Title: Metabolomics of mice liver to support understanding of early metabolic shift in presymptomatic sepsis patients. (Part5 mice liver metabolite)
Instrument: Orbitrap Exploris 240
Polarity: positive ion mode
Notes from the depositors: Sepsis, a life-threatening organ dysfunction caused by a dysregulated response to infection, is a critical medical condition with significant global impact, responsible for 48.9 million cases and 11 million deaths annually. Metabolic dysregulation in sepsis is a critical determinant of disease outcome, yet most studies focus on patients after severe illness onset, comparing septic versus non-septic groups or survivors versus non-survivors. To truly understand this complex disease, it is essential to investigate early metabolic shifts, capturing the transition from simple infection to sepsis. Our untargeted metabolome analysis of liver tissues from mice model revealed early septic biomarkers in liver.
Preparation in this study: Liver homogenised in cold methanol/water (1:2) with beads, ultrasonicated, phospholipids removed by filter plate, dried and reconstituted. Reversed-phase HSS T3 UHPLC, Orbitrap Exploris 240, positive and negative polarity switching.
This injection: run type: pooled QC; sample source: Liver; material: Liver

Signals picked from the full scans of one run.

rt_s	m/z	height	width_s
245	260.172	1.3e6	6
246	118.086	1.1e6	105
247	168.065	6.0e5	8
248	150.055	5.9e5	8
249	162.956	2.1e5	124
250	87.100	3.6e5	2
250	73.969	3.1e5	9
250	384.188	2.0e5	6
251	232.027	7.8e5	5
251	345.225	3.1e5	4
252	447.203	3.8e5	4
252	73.969	3.2e5	4
252	317.116	2.5e5	3
252	317.182	2.3e5	5
252	448.209	1.9e5	3
252	578.297	1.8e5	3
252	363.121	1.4e5	4
252	763.311	1.3e5	3
253	221.095	3.2e5	4
253	264.138	1.3e5	4
254	89.964	4.8e5	5
254	367.143	2.9e5	3
254	237.090	1.8e5	4
254	143.081	2.1e5	3
254	261.094	1.9e5	3
254	265.112	1.2e5	5
255	219.134	1.2e6	3
255	74.096	3.8e5	27
255	118.966	1.6e5	45
255	239.113	1.5e5	3
255	254.139	1.2e5	5
256	90.055	3.3e5	2
257	175.002	4.0e5	4
257	132.066	2.0e5	4
257	140.056	1.6e5	3
257	268.141	1.2e5	4
257	295.066	9.7e5	4
257	138.043	6.3e5	4
257	73.969	3.4e5	9
257	148.977	2.2e5	53
257	236.971	1.7e5	4
257	114.055	1.3e5	4
258	232.129	8.8e5	3
258	335.006	5.0e5	5
259	259.171	2.4e5	3
259	382.717	2.0e5	2
260	181.026	1.6e5	3
260	193.064	1.5e5	3
260	215.994	1.5e5	4
261	319.140	1.3e5	3
261	317.193	1.3e5	2
262	167.091	6.1e5	9
262	189.073	5.9e5	9
262	146.118	4.0e5	10
263	262.129	8.0e5	3
263	152.107	4.6e5	7
264	403.230	4.1e5	4
264	226.082	3.9e5	3
264	246.145	3.7e5	4
264	228.098	2.8e5	3
264	119.959	1.7e5	126
264	264.101	1.7e5	3
264	250.080	1.2e5	3
264	228.134	1.2e5	3
264	86.096	6.5e5	4
264	269.113	3.0e5	3
265	136.076	1.3e6	4
265	395.233	5.9e5	3
265	472.749	3.6e5	2
265	147.044	2.9e5	4
265	282.006	2.8e5	4
265	119.049	1.9e5	4
265	204.063	1.7e5	4
265	252.151	1.6e5	3
266	205.118	4.4e5	3
266	289.151	3.6e5	3
266	187.108	3.1e5	4
266	134.081	1.4e5	4
267	89.964	3.7e5	4
267	158.154	1.2e6	3
267	207.080	4.6e5	4
267	258.181	2.9e5	3
267	233.113	2.1e5	3
268	269.161	7.5e5	4
268	345.225	4.2e5	3
268	104.053	3.4e5	4
268	202.119	1.9e5	4
268	244.129	1.3e5	2
269	258.108	1.3e6	3
269	204.087	1.1e6	4
269	126.066	8.9e5	3
269	236.113	7.3e5	4
269	186.076	4.4e5	3
269	290.182	4.2e5	3
269	304.139	3.5e5	2
269	261.094	3.3e5	3
269	239.113	2.5e5	3
269	256.139	1.9e5	3
269	144.066	1.6e5	7
269	126.055	1.4e5	4
269	145.050	1.2e5	3
269	258.095	2.1e5	3
270	260.197	1.0e6	3
270	186.124	9.0e5	3
270	318.177	5.8e5	3
270	74.060	2.8e5	54
270	388.256	1.3e5	3
271	667.079	1.0e6	3
271	249.108	9.5e5	2
271	227.103	3.0e5	3
271	217.118	2.9e5	3
271	130.050	2.6e5	3
271	223.613	2.5e5	2
271	295.129	2.1e5	3
271	84.044	1.8e5	23
271	618.177	1.7e5	3
271	274.187	1.5e5	3
271	361.003	1.2e5	3
271	245.113	1.2e5	3
271	289.151	1.7e5	3
272	282.120	1.4e6	3
272	214.634	3.8e5	2
273	381.159	2.5e5	3
273	431.261	2.2e5	2
273	389.240	1.3e5	2
274	523.299	9.1e5	3
274	187.108	7.8e5	3
274	175.023	4.5e5	3
274	208.653	3.6e5	3
274	289.112	2.4e5	3
274	252.965	2.4e5	3
274	416.298	2.3e5	3
274	154.025	2.0e5	3
274	200.139	1.6e5	3
274	288.609	1.3e5	3
274	317.218	8.9e5	3
274	69.045	4.3e5	5
274	276.101	2.5e5	4
275	180.102	1.3e6	3
275	397.219	1.3e6	3
275	118.086	9.5e5	12
275	360.188	2.3e5	3
275	88.076	2.3e5	20
276	310.140	1.3e6	3
276	104.071	9.0e5	3
276	229.118	3.9e5	3
276	197.090	2.0e5	3
276	297.108	1.8e5	2
276	351.716	1.7e5	2
276	381.230	1.4e5	2
276	344.147	9.9e5	3
276	283.129	8.2e5	3
276	86.096	6.0e5	3
276	262.140	5.6e5	3
276	114.091	2.8e5	49
276	215.139	1.7e5	3
276	319.161	1.3e5	3
277	489.147	5.6e5	2
277	283.033	5.5e5	3
277	345.002	4.0e5	3
277	133.050	3.2e5	3
277	90.055	3.2e5	2
277	150.058	2.8e5	3
277	468.220	2.4e5	3
277	444.926	2.0e5	3
277	255.095	1.8e5	2
277	402.246	1.4e5	4
278	219.097	2.7e5	3
278	292.143	2.5e5	3
278	217.118	2.3e5	3
278	277.103	2.1e5	4
278	130.050	1.9e5	3
278	222.656	1.7e5	3
278	331.234	1.5e5	3
279	278.117	7.0e5	3
279	232.129	4.5e5	2
279	215.103	3.5e5	4
279	214.119	3.4e5	3
279	260.106	1.5e5	3
280	86.060	1.8e5	4
280	287.669	1.6e5	3
280	268.500	1.3e5	3
280	338.075	8.6e5	3
280	288.659	4.0e5	2
280	112.051	3.2e5	7
280	576.310	2.5e5	2
280	196.181	2.3e5	3
280	373.256	1.3e5	3
280	104.963	1.3e5	27
281	495.256	3.4e5	3
281	383.138	2.3e5	3
281	586.849	2.0e5	3
281	210.112	1.8e5	8
281	282.142	1.8e5	3
281	147.076	1.6e5	3
281	243.134	1.2e5	3
282	204.134	1.1e6	3
282	117.959	1.1e6	7
282	303.166	3.5e5	3
282	359.204	3.2e5	3
282	582.288	2.2e5	3
282	96.044	1.8e5	50
282	265.085	1.7e5	3
282	222.656	1.7e5	3
283	80.049	9.9e5	11
283	260.197	8.1e5	3
283	250.144	1.9e5	8
284	307.025	1.0e6	3
284	299.693	6.8e5	3
284	345.028	2.4e5	3
284	347.028	2.2e5	3
284	202.004	2.0e5	4
284	222.980	1.9e5	3
284	79.042	1.8e5	3
284	145.037	1.6e5	3
284	240.991	1.3e5	3
284	368.910	1.2e5	3
284	215.139	8.6e5	4
284	252.123	1.5e5	16
284	145.049	1.4e5	3
285	251.106	5.0e5	3
285	86.096	4.6e5	3
285	374.240	1.9e5	3
285	269.161	1.5e5	2
285	420.202	1.4e5	3
287	267.134	7.7e5	3
287	500.319	3.4e5	3
287	158.154	1.5e5	14
287	118.086	9.9e5	21
287	300.084	6.7e5	3
287	443.801	5.8e5	3
287	377.197	5.6e5	3
287	296.203	2.8e5	3
287	380.209	2.7e5	3
287	211.033	2.5e5	3
287	265.182	2.3e5	3
287	166.072	2.2e5	4
287	202.107	2.1e5	2
287	286.187	2.1e5	3
287	159.065	1.6e5	4
287	324.195	1.3e5	3
288	303.145	1.1e6	3
288	233.113	6.6e5	3
288	427.230	1.8e5	3
289	339.059	1.3e6	3
289	488.265	4.1e5	3
289	97.028	2.0e5	3
289	278.676	2.0e5	2
289	112.050	1.7e5	3
289	236.128	3.2e5	10
289	114.055	3.0e5	3
289	407.207	2.1e5	3
289	126.066	2.0e5	3
289	302.182	2.0e5	3
289	290.135	1.8e5	3
289	452.770	1.7e5	3
289	229.155	1.4e5	3
290	408.711	1.0e6	3
290	261.661	4.9e5	4
290	245.161	4.1e5	3
290	264.101	2.9e5	3
291	156.138	1.7e5	3
291	445.277	1.3e5	3
292	238.093	4.7e5	3
292	215.103	3.7e5	3
292	311.124	2.6e5	2
292	416.262	2.4e5	3
292	386.113	1.2e5	3
292	252.159	9.3e5	10
292	407.251	4.2e5	3
292	222.656	1.9e5	2
292	359.265	1.5e5	3
293	205.118	5.9e5	3
293	345.213	1.7e5	3
294	271.065	1.2e6	3
294	117.959	1.0e6	3
294	217.057	7.4e5	3
294	80.049	7.0e5	6
294	174.051	5.6e5	3
294	254.038	4.0e5	3
294	345.225	2.8e5	2
294	287.039	2.6e5	3
294	217.118	1.5e5	2
295	164.057	7.7e5	3
295	359.240	2.8e5	3
295	451.738	2.7e5	2
295	389.240	1.4e5	3
295	186.039	1.3e5	3
296	260.197	1.0e6	2
296	251.064	4.8e5	3
296	165.041	3.5e5	3
296	285.580	2.7e5	3
296	113.035	2.6e5	3
296	117.055	1.4e5	14
297	154.050	1.1e6	3
297	175.048	7.6e5	3
297	168.065	3.4e5	3
297	238.144	2.9e5	16
297	291.672	2.6e5	3
297	311.665	1.8e5	2
297	166.050	1.6e5	3
297	359.265	1.5e5	4
297	383.705	1.2e5	3
297	253.118	6.9e5	3
297	430.241	2.4e5	5
297	262.165	1.2e5	3
298	320.170	4.6e5	3
298	112.050	1.4e5	3
299	482.236	6.8e5	3
299	176.092	2.5e5	3
299	231.134	1.8e5	3
299	384.704	1.4e5	3
300	667.358	5.5e5	3
300	478.108	3.3e5	3
300	463.214	1.7e5	3
300	154.086	1.5e5	3
300	131.070	1.3e5	10
300	86.096	1.3e6	3
300	239.103	9.9e5	3
300	385.129	3.6e5	3
300	244.129	2.4e5	3
300	291.119	1.7e5	2
300	246.206	1.5e5	3
300	225.121	1.3e5	3
300	136.076	1.2e5	3
301	322.107	1.3e6	3
301	139.050	1.2e6	3
301	222.112	1.1e6	11
301	80.049	6.8e5	20
301	161.032	4.0e5	3
301	140.034	3.4e5	3
301	467.267	2.4e5	3
301	263.124	2.1e5	3
301	147.047	1.2e5	3
302	268.104	8.4e5	3
302	406.713	2.3e5	3
302	340.198	1.3e5	3
302	246.145	1.3e5	2
302	253.505	9.4e5	3
302	117.959	9.2e5	7
302	387.272	3.9e5	3
302	436.272	3.5e5	3
302	74.096	2.9e5	23
302	374.719	2.8e5	2
302	359.265	1.9e5	3
302	437.250	1.8e5	3
302	257.113	1.7e5	3
303	310.176	1.2e6	7
303	515.192	6.5e5	3
303	359.240	5.7e5	3
303	276.144	5.1e5	3
303	446.272	4.7e5	3
303	444.230	3.7e5	3
303	471.220	3.1e5	3
303	489.303	1.6e5	3
303	365.149	1.4e5	3
303	317.182	1.3e5	3
303	187.108	1.2e5	3
304	575.125	1.2e6	3
304	153.066	9.0e5	3
304	138.043	6.9e5	3
304	274.176	6.6e5	5
304	369.013	4.8e5	3
304	599.091	3.8e5	3
304	637.094	2.9e5	3
304	459.268	2.8e5	3
304	409.219	2.5e5	3
304	258.145	2.4e5	4
304	313.126	2.4e5	3
304	389.239	1.7e5	3
304	365.219	1.6e5	3
304	388.256	1.6e5	4
304	129.055	1.5e5	3
304	457.154	1.5e5	3
304	140.056	1.4e5	4
304	217.118	3.8e5	2
304	442.769	2.0e5	3
304	375.235	1.5e5	3
304	165.031	1.2e5	4
305	117.959	8.7e5	8
305	417.246	3.6e5	4
305	201.123	2.6e5	3
305	542.623	2.1e5	2
305	316.187	2.1e5	3
306	627.175	9.9e5	3
306	223.118	9.8e5	23
306	245.100	4.2e5	22
306	345.225	3.0e5	3
306	199.144	1.3e5	3
306	411.235	1.2e6	3
306	222.079	9.3e5	3
306	269.113	2.8e5	3
306	205.053	2.6e5	2
306	359.265	2.3e5	3
306	374.240	1.8e5	2
307	326.182	7.0e5	4
307	284.099	6.0e5	3
307	152.057	4.8e5	4
307	306.081	1.7e5	2
308	189.123	1.1e6	3
